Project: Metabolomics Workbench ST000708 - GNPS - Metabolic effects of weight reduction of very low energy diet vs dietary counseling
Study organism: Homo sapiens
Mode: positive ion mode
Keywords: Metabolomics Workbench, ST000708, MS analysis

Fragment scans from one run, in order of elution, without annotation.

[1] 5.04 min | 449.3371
m/e       Intensity
-------------------
449.3384  100
59.0628   63
431.3986  11
350.3351  4
431.3181  2
125.0631  2

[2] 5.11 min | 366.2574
m/e       Intensity
-------------------
284.2927  100
279.0940  42
88.1143   21
284.3213  14
349.2121  13
284.3130  13
223.1131  12
265.1376  11
283.1617  10
349.3097  8
348.3147  8
127.0925  7
101.0632  6
201.0507  5
181.0703  4
282.1717  4
246.0063  4
138.0321  4
84.0823   4
184.0763  3
161.0998  3
331.2529  3
97.1069   2
88.0794   2

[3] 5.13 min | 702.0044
m/e       Intensity
-------------------
702.0017  100
184.0730  89
492.4755  7
185.0758  7
456.2648  6
474.4729  6
669.4083  4
360.9918  4
672.4683  3
672.9695  2
125.0012  2
86.0969   2
693.4940  2

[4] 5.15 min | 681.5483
m/e       Intensity
-------------------
681.5474  100
622.4802  27
498.4831  13
474.4694  2
639.3141  2
468.4970  1
621.3115  1
468.4701  1
621.2942  1
480.4876  1
280.2575  1

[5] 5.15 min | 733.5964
m/e       Intensity
-------------------
675.5455  100
733.5873  59
184.0736  42
715.5577  3

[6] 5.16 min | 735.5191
m/e       Intensity
-------------------
735.5208  100
697.5364  71
676.4686  64
697.5115  51
638.4608  43
677.5363  38
705.4965  35
705.5372  34
654.4156  31
552.4679  27
638.4397  22
444.2146  19
459.7834  14
184.0751  13
714.4095  12
639.4426  11
675.9774  9
514.4749  8
185.0789  6
723.5381  6
675.9553  6
718.5484  3
677.5654  3
624.4358  3
594.5610  3
515.4774  3

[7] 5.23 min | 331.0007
m/e       Intensity
-------------------
98.9857   100
331.0049  84
252.9992  74
91.0567   56
149.0205  45
150.0227  31
176.9873  31
174.9904  27
314.1468  17
205.0852  16
314.1765  15
92.0608   14
313.2727  12
255.0042  10
92.0753   8
314.1940  8
92.0530   6
80.9814   4
239.2371  3

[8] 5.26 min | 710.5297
m/e       Intensity
-------------------
710.5210  100
697.5280  30
697.4990  14
651.4435  13
540.4702  12
638.4478  8
664.4669  7
651.4903  7
698.5295  7
514.4619  7
569.4433  6
569.4638  5
527.4827  4
638.4814  3
527.4567  2
638.4129  2
526.4578  1
184.0809  1
664.5086  1
639.4619  1
527.5076  1

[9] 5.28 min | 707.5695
m/e       Intensity
-------------------
707.5646  100
648.4911  24
524.5001  15
494.4954  5
500.4801  2
518.4878  1
705.3148  1
705.3317  1
280.2575  1
677.9837  1

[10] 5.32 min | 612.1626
m/e       Intensity
-------------------
281.0516  100
355.0692  84
612.1646  71
297.0828  44
223.0633  22
595.1324  20
207.0311  16
299.0633  11
266.9959  8
373.0804  7
595.1555  6
371.0970  6
265.0200  3
280.1587  3
505.1079  3
297.1105  2
357.0772  2

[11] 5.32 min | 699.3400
m/e       Intensity
-------------------
640.4594  100
516.4724  56
494.5024  20
640.4266  14
184.0748  3

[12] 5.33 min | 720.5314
m/e       Intensity
-------------------
720.5306  100
500.4838  8
518.4925  7
690.9955  5
680.4387  4
518.5151  3
184.0748  3
718.2514  2
262.2482  2
519.4997  2
718.7357  2
691.4935  2
280.2584  1
500.5135  1
501.4891  1
680.4113  1
680.4637  1
461.7792  1
650.4298  1

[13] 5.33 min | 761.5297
m/e       Intensity
-------------------
219.1740  100
723.5437  90
664.4554  55
703.5641  49
731.5135  43
740.4905  37
744.4783  27
701.9860  27
632.3262  25
732.0103  19
731.5415  19
724.5491  19
759.1102  18
688.4255  16
744.4192  15
688.3948  15
540.4777  15
723.6058  13
688.3792  13
540.4547  13
503.2934  11
739.5345  10
602.5040  9
219.2125  7
444.1972  7
743.5568  6
702.5744  6
104.1047  5

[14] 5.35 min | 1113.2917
m/e       Intensity
-------------------
1113.2964 100
723.5336  51
540.4603  10
701.5479  9
664.4681  4
724.5475  2

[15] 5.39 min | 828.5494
m/e       Intensity
-------------------
810.5954  100
184.0723  29
683.4471  2

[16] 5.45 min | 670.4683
m/e       Intensity
-------------------
653.4390  100
670.4673  62
533.3768  39
413.3202  21
119.0873  21
515.3816  9
519.3674  5
267.2683  3
635.4410  2

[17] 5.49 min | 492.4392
m/e       Intensity
-------------------
429.3755  100
475.2922  78
102.1291  75
363.1780  49
419.2277  37
149.0240  21
391.2789  18
251.0450  14
419.2418  11
447.3488  7
419.2750  7
307.1195  6
474.2734  5
419.2505  5
101.1203  5
369.0032  4
307.1387  4
236.2332  3
165.0985  3
165.0894  3

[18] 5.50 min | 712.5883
m/e       Intensity
-------------------
653.4696  100
529.4765  56
652.4659  10
528.4744  10
710.2687  2

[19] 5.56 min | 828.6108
m/e       Intensity
-------------------
828.5993  100
810.5974  96
184.0721  18
769.4627  5
645.4669  4
185.0750  2

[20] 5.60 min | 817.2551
m/e       Intensity
-------------------
730.5347  100
184.0729  27
730.5754  17
817.2662  16
799.5874  15
800.5546  13
219.1734  12
752.5056  7
776.5186  7
744.4617  7
796.5022  6
491.2879  6
787.0280  6
799.5414  5
601.5118  5
800.5050  5
723.5478  5
757.5111  4
752.5488  4
693.4356  4
782.4966  3
743.4744  3
710.4578  3
644.4744  3
519.3315  3
769.4569  2
431.2947  2
744.4877  2

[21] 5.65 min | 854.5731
m/e       Intensity
-------------------
854.5665  100
577.5172  38
184.0724  12
836.6108  9
837.5495  5

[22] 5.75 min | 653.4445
m/e       Intensity
-------------------
653.4485  100
105.0714  12
618.4981  6
600.5144  6
618.5449  4

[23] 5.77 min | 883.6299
m/e       Intensity
-------------------
883.6293  100
823.5167  92
606.5417  59
604.5428  29
866.5698  17
720.4313  17
605.5362  13
304.0246  12
780.5414  9
801.5425  7
184.0730  7
605.5569  5
244.9388  4
825.5953  3
782.5498  3
100.1130  2
865.6376  2
801.5790  2
764.4670  2
725.5746  2

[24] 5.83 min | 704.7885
m/e       Intensity
-------------------
184.0729  100
185.0751  47
686.5663  16
702.3307  10
124.9994  8
86.0974   3

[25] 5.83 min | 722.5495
m/e       Intensity
-------------------
722.5471  100
520.5092  10
502.4951  9
693.0062  6
693.5112  2
682.4644  2
184.0736  2
682.4349  1
280.2593  1
264.2679  1
638.4358  1
521.5196  1
503.5001  1
462.8051  1
652.4142  1
346.0128  1
720.2578  1
346.0016  1
652.4277  1
631.0116  1

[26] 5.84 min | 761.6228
m/e       Intensity
-------------------
703.5756  100
184.0728  29
761.6209  19

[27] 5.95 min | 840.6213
m/e       Intensity
-------------------
782.5680  100
840.6103  34
184.0728  11

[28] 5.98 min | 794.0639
m/e       Intensity
-------------------
184.0729  100
782.5656  67
783.5746  63
794.0539  31
745.4799  9
502.3273  9
621.4843  7
503.3337  6
622.4925  5
735.4411  5
784.5889  4
746.4643  3
746.4910  3
784.5488  3
792.0501  3
604.5472  3
605.5253  3
776.5589  2
779.5304  2
124.9990  2
611.5033  2

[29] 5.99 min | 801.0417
m/e       Intensity
-------------------
801.0441  100
184.0712  22
502.3357  20
219.1743  17
661.4340  5
798.5419  5
745.4847  3
504.3466  3
503.3347  3
797.5135  2
599.5336  2
476.3289  2
600.5155  2
524.3105  2
784.5009  2
784.5424  2
783.5366  2
783.5958  2
528.3505  2
203.1539  2
599.4946  1
86.0974   1
527.3241  1
526.3408  1
799.0488  1
787.0513  1
783.0586  1
500.3058  1

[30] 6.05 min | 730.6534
m/e       Intensity
-------------------
184.0732  100
185.0758  33
712.5815  10
728.2613  6
124.9999  5

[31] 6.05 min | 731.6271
m/e       Intensity
-------------------
184.0726  100
185.0757  33
186.0767  15
713.5825  6
729.2599  4
124.9997  3

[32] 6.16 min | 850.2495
m/e       Intensity
-------------------
850.2496  100
355.0687  38
371.0996  29
445.1178  17
815.2107  15
429.0861  15
341.0174  10
281.0503  9
503.1061  6
266.9986  4
223.0627  3
297.0814  3
519.1379  3
577.1240  2
415.0336  2
221.0823  1
207.0318  1
593.1561  1
799.1849  1
389.1119  1
463.1328  1

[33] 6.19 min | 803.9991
m/e       Intensity
-------------------
745.4752  100
621.4832  90
599.5010  11
184.0765  4
146.9806  4
783.5685  3
801.9952  2
489.2454  2
743.0959  2

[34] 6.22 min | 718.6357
m/e       Intensity
-------------------
184.0729  100
185.0758  22
700.5833  5
716.3018  3
124.9993  3

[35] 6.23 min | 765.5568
m/e       Intensity
-------------------
624.5068  100
580.5378  13
623.5023  7
579.5328  3

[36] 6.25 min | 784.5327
m/e       Intensity
-------------------
184.0728  100
185.0757  41
186.0771  17
782.0695  10
124.9995  4

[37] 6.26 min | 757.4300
m/e       Intensity
-------------------
184.0723  100
185.0763  11
755.1610  5
478.3124  4
186.0797  4

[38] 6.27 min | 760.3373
m/e       Intensity
-------------------
184.0727  100
185.0755  52
186.0773  26
758.1475  12
124.9995  6
86.0976   2

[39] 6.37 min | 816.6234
m/e       Intensity
-------------------
758.5692  100
184.0725  27

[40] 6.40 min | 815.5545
m/e       Intensity
-------------------
815.5616  100
184.0735  11
809.5814  6
504.3487  5
783.5685  5
756.5145  4
630.5388  3
575.4976  3
478.3467  2
502.3319  2
807.5580  2
755.4644  2
755.4869  2
798.5474  2
526.3448  2
716.5310  2
712.4866  1
526.3085  1
687.4280  1
674.4304  1
339.2851  1
626.5092  1
219.1682  1
753.5339  1
753.5494  1
798.5916  1
601.5190  1
783.5407  1

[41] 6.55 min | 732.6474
m/e       Intensity
-------------------
184.0733  100
185.0764  28
714.6000  8
124.9998  4
730.2698  4

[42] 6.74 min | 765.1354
m/e       Intensity
-------------------
580.5375  100
761.5821  90
184.0726  85
186.0782  61
185.0750  45
187.0784  19
763.1126  13
624.5409  13
762.1487  12
762.5688  11
579.5442  6
578.5182  6
184.0965  6
763.2023  5
760.6037  5
579.5181  5
125.0055  5
504.3393  4
188.0845  4
481.3259  4

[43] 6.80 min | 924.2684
m/e       Intensity
-------------------
924.2679  100
355.0688  23
371.1032  18
429.0880  16
445.1177  10
889.2346  8
341.0161  6
281.0502  5
267.0002  3
519.1378  3
503.1102  3
889.1981  2
782.5703  2
837.6120  2
223.0637  1
864.5436  1
297.0775  1
593.1603  1
221.0814  1
889.3374  1
667.2028  1
281.0740  1
651.1418  1
207.0308  1
873.1870  1
836.5795  1
741.1849  1
369.1064  1

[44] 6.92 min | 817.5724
m/e       Intensity
-------------------
817.5789  100
800.5737  15
184.0745  14
785.5750  8
799.5767  4
758.5278  4
814.9791  4
506.3462  3
675.4351  3
506.3700  2
784.5919  2
785.4738  2
759.5541  2
758.4936  2
714.5128  1
671.4907  1
526.3331  1
502.3229  1
572.3223  1
800.5278  1
718.5574  1
699.5065  1
676.0208  1
675.4741  1
668.3032  1
620.3734  1
574.3620  1
502.3598  1

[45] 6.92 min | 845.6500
m/e       Intensity
-------------------
787.6031  100
845.6425  54
184.0724  15
786.6099  11
786.5747  3
185.0770  3

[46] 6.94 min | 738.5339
m/e       Intensity
-------------------
738.5402  100
361.2736  28
378.2773  20
597.5150  9
484.2855  3
597.5489  2
293.2821  2
720.5228  1
280.2974  1
360.1316  1
720.5524  1
441.2244  1
269.2256  1
203.1768  1
145.0991  1

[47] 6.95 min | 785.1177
m/e       Intensity
-------------------
184.0723  100
185.0777  10
760.5708  6
783.1024  4
761.5826  3
125.0004  3
782.5634  3

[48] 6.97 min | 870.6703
m/e       Intensity
-------------------
787.6013  100
812.6114  22
184.0726  12
786.5936  8
786.6136  4
812.5596  2

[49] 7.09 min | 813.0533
m/e       Intensity
-------------------
184.0728  100
185.0748  4
124.9993  4
810.0232  3

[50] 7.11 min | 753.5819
m/e       Intensity
-------------------
390.3085  100
389.3057  73
612.5417  56
364.2606  44
365.2645  32
361.2734  18
362.2778  17
392.2931  13
393.2949  11
735.5539  9
513.3179  8
363.2859  6
512.3146  5
611.5405  4
279.2682  3
391.2825  3
751.1644  3

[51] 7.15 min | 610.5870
m/e       Intensity
-------------------
610.5897  100
575.4941  21
59.0630   12
338.2803  4
534.5228  4
312.2662  4
593.4998  3
313.2646  3
339.2777  2
311.2541  1
574.5532  1
516.5123  1
337.2785  1
573.4927  1
592.5560  1
311.2705  1
264.2749  1
574.4821  1
339.3004  1
